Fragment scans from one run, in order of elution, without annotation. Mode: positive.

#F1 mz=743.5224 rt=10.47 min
{445.285, 151}, {447.290, 116}, {630.846, 139}, {638.338, 116}, {668.892, 145}, {670.970, 116}, {679.453, 136}, {737.854, 125}, {738.529, 134}, {739.830, 346}, {739.993, 139}, {740.156, 494}, {740.248, 247}, {740.513, 999}, {740.844, 895}, {741.057, 134}, {741.308, 142}, {743.522, 259}

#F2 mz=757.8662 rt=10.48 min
{101.096, 410}, {305.881, 301}, {311.241, 274}, {404.280, 280}, {496.354, 260}, {525.859, 294}, {547.377, 329}, {582.383, 280}, {621.417, 280}, {706.819, 390}, {754.177, 500}, {754.499, 848}, {754.846, 616}, {755.186, 554}, {755.509, 999}, {755.838, 417}, {756.164, 513}, {757.875, 630}

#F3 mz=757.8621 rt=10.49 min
{101.099, 384}, {157.096, 384}, {375.225, 535}, {488.324, 384}, {619.411, 366}, {706.428, 357}, {737.634, 437}, {752.544, 428}, {753.999, 366}, {754.212, 392}, {754.502, 624}, {754.530, 678}, {754.843, 678}, {755.031, 535}, {755.176, 999}, {755.526, 553}, {755.858, 624}, {756.191, 437}

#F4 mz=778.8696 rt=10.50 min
{725.488, 90}, {725.834, 169}, {726.505, 100}, {759.522, 269}, {759.855, 196}, {759.915, 102}, {760.176, 146}, {760.529, 140}, {774.479, 109}, {774.528, 362}, {774.863, 999}, {775.200, 650}, {775.526, 366}, {775.869, 207}, {776.055, 219}, {776.194, 138}, {776.558, 119}, {778.862, 855}

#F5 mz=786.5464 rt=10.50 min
{238.826, 258}, {283.912, 214}, {325.883, 207}, {389.256, 383}, {393.261, 320}, {511.341, 220}, {525.858, 264}, {670.458, 320}, {735.148, 214}, {760.185, 999}, {782.714, 264}, {783.198, 245}, {783.535, 339}, {783.870, 390}, {784.034, 396}, {784.196, 609}, {784.558, 873}, {785.044, 226}

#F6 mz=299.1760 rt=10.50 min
{120.990, 613}, {140.978, 590}, {185.987, 500}, {235.044, 386}, {239.061, 454}, {262.092, 477}, {297.160, 999}

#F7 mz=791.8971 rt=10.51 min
{144.096, 101}, {195.808, 108}, {589.393, 98}, {759.509, 101}, {774.202, 220}, {774.515, 164}, {775.218, 124}, {779.305, 116}, {787.861, 111}, {788.202, 161}, {788.531, 146}, {788.866, 741}, {789.204, 799}, {789.457, 101}, {789.535, 999}, {789.882, 351}, {790.198, 126}, {791.891, 131}
